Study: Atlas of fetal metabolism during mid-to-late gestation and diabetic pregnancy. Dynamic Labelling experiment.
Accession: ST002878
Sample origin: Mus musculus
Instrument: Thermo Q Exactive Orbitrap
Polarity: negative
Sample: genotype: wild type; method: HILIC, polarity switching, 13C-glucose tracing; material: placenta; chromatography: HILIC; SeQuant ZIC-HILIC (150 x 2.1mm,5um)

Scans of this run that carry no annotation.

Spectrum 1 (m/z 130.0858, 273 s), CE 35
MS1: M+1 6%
82.065 5
84.080 5
130.086 999

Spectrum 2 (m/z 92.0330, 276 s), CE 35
56.895 8
58.968 9
65.013 13
74.022 26
75.989 14
90.017 12
92.033 999

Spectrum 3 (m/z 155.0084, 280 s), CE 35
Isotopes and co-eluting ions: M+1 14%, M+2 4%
111.019 999

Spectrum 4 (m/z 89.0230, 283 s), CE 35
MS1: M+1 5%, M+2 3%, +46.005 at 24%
52.953 7
71.012 28
87.007 23
89.023 999

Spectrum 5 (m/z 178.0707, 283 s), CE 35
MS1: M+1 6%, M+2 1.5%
60.992 999
79.956 74
116.070 69
118.050 115

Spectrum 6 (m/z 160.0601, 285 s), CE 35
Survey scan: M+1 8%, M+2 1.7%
60.992 504
72.008 31
74.023 37
82.028 30
116.070 46
128.034 999

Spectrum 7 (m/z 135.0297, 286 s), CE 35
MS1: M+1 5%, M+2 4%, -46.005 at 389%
65.013 23
75.007 39
92.024 489
94.979 15
107.049 16
135.030 999

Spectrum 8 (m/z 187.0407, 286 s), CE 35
57.033 49
58.028 367
59.012 128
101.071 135
112.039 76
115.019 62
125.035 34
125.071 999
125.096 137
127.050 986
128.034 159
143.070 106
143.081 108
143.106 153
145.061 878
169.061 220
176.954 34
187.041 235

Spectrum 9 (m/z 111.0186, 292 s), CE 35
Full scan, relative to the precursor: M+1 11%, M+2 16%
83.012 190
94.997 35
102.918 32
111.019 999

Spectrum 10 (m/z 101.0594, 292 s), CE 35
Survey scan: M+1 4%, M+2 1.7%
56.212 154
59.013 999
73.028 541

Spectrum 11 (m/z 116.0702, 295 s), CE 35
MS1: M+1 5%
56.066 13
59.984 262
71.013 21
72.044 19
74.023 297
86.023 58
88.039 16
98.023 96
116.070 999

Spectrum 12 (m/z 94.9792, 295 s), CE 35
76.969 999
94.979 607

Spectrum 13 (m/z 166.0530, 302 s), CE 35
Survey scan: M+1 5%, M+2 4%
79.956 369
80.964 27
166.053 999

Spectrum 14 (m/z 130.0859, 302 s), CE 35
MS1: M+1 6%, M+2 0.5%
59.019 5
65.013 8
68.021 6
86.060 7
88.039 6
130.086 999

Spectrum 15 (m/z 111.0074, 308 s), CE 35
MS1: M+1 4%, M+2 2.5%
68.994 999
69.033 110
71.012 93
83.033 110
85.028 169

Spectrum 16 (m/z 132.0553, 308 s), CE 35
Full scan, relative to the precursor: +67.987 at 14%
70.823 78
73.136 80
82.490 87
115.002 111
115.370 79
115.919 999
128.411 96

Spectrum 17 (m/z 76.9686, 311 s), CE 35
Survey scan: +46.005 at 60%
59.966 7
76.969 999

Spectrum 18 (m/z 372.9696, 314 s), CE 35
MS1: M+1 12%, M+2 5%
57.033 151
67.017 44
83.012 79
85.028 210
111.007 156
129.018 938
180.942 133
198.953 999
216.964 418
266.980 112
292.959 35

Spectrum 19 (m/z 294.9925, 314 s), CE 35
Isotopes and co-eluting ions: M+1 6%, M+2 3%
83.012 183
85.028 40
109.018 33
111.007 937
117.855 36
120.976 492
129.018 321
137.989 45
138.986 999
140.919 41
144.995 197
155.014 991
188.939 45
188.985 429
189.001 63
232.992 431
251.002 53

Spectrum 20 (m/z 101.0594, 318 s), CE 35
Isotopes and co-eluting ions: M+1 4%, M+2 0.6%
50.129 461
56.128 524
59.012 999
64.175 529
73.028 989
79.417 560
79.780 685
96.028 589

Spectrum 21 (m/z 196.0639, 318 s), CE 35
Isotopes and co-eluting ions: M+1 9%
79.956 182
111.973 68
124.006 96
177.927 86
196.063 999

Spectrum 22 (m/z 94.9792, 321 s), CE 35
76.969 999
94.979 583

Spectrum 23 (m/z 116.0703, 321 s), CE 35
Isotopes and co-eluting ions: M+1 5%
115.919 16
116.070 999

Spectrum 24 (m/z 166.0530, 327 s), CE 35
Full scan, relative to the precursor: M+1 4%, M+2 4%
79.956 343
80.964 26
166.053 999

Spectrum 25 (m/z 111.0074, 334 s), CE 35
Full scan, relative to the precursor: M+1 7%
58.572 78
61.851 73
62.438 67
65.299 77
68.994 999
72.992 83
79.200 85
85.028 143
86.589 99
94.160 87

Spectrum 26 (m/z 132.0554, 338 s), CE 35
53.922 74
56.489 78
58.192 87
69.563 77
115.919 999

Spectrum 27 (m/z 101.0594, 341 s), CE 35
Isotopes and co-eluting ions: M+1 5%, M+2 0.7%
56.765 405
59.012 999
62.364 364
78.682 450
78.868 430
79.956 493
92.080 526

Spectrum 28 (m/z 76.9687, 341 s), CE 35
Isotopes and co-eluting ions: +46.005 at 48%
59.966 6
76.969 999

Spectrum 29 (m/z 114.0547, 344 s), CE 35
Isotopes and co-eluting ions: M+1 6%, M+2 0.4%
66.033 18
86.023 6
114.055 999

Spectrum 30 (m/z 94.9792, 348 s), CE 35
76.969 999
94.979 565

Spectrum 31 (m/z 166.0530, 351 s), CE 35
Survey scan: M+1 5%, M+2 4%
79.956 379
80.964 53
136.006 15
166.053 999

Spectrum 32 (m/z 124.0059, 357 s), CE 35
68.915 55
79.956 373
84.055 43
124.006 999

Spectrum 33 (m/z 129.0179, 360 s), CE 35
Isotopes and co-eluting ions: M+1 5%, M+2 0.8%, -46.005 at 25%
57.033 228
58.992 406
67.018 706
68.994 341
71.012 69
83.012 46
83.049 36
85.028 999
99.007 77
129.018 205

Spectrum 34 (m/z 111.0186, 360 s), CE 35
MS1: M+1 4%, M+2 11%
67.017 28
71.013 35
83.012 340
111.019 999

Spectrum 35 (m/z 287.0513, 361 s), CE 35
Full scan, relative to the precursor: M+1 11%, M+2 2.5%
111.019 999

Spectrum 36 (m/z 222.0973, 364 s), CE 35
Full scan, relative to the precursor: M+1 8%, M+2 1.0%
57.033 56
59.012 107
59.984 87
60.992 999
71.012 103
73.028 335
83.012 37
87.007 83
101.023 393
130.050 102

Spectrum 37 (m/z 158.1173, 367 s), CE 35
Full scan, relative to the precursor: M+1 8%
99.044 7
128.070 13
158.117 999

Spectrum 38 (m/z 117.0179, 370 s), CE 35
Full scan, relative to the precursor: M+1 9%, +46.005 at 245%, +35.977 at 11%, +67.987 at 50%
59.012 640
71.012 412
73.028 999
87.008 140
117.018 432

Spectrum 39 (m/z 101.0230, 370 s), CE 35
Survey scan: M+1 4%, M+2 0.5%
52.214 132
54.211 149
59.012 999
71.212 140
75.007 336

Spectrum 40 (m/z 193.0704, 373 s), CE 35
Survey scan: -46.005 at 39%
56.909 271
75.007 999
85.092 342
85.867 278
137.047 381

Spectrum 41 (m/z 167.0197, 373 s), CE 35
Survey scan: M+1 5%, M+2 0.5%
68.994 20
69.008 23
79.956 21
96.019 66
124.014 597
142.024 23
167.020 999

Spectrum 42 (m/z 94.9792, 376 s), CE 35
76.969 999
94.979 538

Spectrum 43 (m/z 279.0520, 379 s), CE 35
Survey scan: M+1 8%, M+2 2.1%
61.009 113
99.007 651
101.004 111
135.028 36
143.014 33
161.025 616
201.020 27
219.030 38
279.052 999

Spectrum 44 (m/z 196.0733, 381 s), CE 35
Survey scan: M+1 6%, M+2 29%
59.012 350
78.958 56
79.956 116
146.081 999
152.037 62
160.841 288

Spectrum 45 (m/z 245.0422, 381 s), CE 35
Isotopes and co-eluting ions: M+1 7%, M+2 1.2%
78.958 408
116.070 39
128.034 39
152.994 999
171.005 531
245.042 486

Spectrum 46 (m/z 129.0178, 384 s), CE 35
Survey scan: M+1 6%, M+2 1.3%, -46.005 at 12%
57.033 287
58.992 273
67.017 999
68.994 211
71.012 65
83.012 87
85.028 236
111.007 35
129.018 132

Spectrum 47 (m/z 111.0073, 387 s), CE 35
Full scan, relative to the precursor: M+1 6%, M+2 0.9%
68.994 999
69.033 121
72.992 88
84.020 64
85.028 171
94.979 107

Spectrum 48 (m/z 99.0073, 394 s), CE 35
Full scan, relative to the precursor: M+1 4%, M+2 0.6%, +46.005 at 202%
56.994 517
57.033 440
60.992 364
71.012 999
83.012 468
86.038 481

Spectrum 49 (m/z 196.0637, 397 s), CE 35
57.033 60
75.007 270
76.011 159
79.956 248
80.964 110
121.028 153
124.006 168
136.006 237
152.035 77
160.841 340
177.928 115
178.042 112
194.234 78
196.065 999

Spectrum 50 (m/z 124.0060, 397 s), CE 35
58.038 32
79.956 429
124.006 999

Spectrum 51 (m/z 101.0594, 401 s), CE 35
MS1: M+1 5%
59.012 999
80.807 380
88.055 390
88.555 409

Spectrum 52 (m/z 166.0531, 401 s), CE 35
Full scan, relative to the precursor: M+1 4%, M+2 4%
79.956 357
80.964 31
166.053 999

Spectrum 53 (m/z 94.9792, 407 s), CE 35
76.969 999
94.979 501

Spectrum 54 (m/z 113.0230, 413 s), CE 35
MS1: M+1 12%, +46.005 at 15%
59.012 282
71.012 719
71.049 518
86.032 262
87.007 999
87.035 279
106.978 95

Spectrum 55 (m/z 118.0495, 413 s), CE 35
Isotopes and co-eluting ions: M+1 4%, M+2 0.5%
72.008 999
74.023 999
89.042 65
118.050 427

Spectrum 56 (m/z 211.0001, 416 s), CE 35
50.028 36
67.994 42
78.958 999
88.039 55
96.968 92
138.979 205
152.994 181
195.005 111
199.063 54

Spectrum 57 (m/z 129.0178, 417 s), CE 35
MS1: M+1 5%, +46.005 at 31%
58.028 60
69.052 143
71.012 111
73.028 179
74.023 784
85.028 330
87.044 240
87.055 999
88.039 192
89.042 358

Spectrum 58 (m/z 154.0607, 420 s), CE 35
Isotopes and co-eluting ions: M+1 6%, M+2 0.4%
67.029 32
72.008 57
80.036 34
81.045 47
93.044 376
108.055 63
109.039 35
110.071 146
118.039 19
136.050 51
137.034 360
154.061 999

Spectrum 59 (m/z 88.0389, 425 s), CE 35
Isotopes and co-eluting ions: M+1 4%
88.039 999

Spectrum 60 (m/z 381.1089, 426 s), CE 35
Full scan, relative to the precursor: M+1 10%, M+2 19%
79.956 43
124.006 999

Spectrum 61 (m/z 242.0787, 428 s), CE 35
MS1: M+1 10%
66.942 88
66.948 80
70.058 82
78.958 999
138.033 91
152.995 132
168.042 465
169.046 554
225.150 103

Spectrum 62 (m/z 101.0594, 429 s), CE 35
51.582 511
58.230 514
59.012 999
60.262 485
72.013 537
76.331 573
77.959 547
91.631 546

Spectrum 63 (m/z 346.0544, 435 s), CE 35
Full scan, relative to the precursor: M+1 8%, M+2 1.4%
78.958 999
96.968 362
134.046 152
150.979 56
211.000 31
346.055 43

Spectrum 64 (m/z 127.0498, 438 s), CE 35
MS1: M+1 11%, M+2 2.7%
57.033 409
58.992 973
67.018 999
68.994 773
71.012 189
72.992 56
72.997 44
73.028 63
83.012 247
83.099 50
85.028 273
85.047 52
111.008 205

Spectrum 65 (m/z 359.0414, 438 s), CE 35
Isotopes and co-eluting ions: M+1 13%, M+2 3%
61.009 55
67.018 30
83.012 164
85.028 60
95.012 252
101.040 38
111.007 62
113.023 68
115.002 80
139.002 248
139.019 68
157.013 62
175.024 165
201.020 999
219.031 40
359.043 37

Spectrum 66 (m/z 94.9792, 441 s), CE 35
76.969 999
94.979 572

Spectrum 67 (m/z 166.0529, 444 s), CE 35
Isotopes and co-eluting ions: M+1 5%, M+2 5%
79.956 483
80.964 132
136.006 54
166.053 999

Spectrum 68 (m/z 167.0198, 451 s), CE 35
68.994 227
79.956 999
80.955 91
80.964 682
81.963 73
127.050 115
128.034 39
136.006 129
137.010 195
150.016 196
167.020 645

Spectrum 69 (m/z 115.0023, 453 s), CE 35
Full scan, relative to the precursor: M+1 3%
71.012 71
71.049 58
87.007 999
115.002 50

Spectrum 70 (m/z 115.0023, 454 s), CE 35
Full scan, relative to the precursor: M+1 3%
53.043 106
53.971 72
59.012 107
60.992 118
71.012 392
73.028 999
89.002 89
99.007 122
99.925 174

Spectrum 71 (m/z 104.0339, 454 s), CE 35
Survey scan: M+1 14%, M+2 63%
60.008 87
72.008 999
74.023 999
104.034 737

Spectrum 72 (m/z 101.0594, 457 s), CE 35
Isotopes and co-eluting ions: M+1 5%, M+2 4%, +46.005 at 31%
56.770 786
57.650 999
59.275 878
79.276 986

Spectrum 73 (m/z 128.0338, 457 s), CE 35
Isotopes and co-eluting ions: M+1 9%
72.992 28
79.956 31
82.028 27
100.987 52
128.034 999

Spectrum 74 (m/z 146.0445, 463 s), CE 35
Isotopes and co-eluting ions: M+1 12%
102.055 999
128.034 504
146.044 409
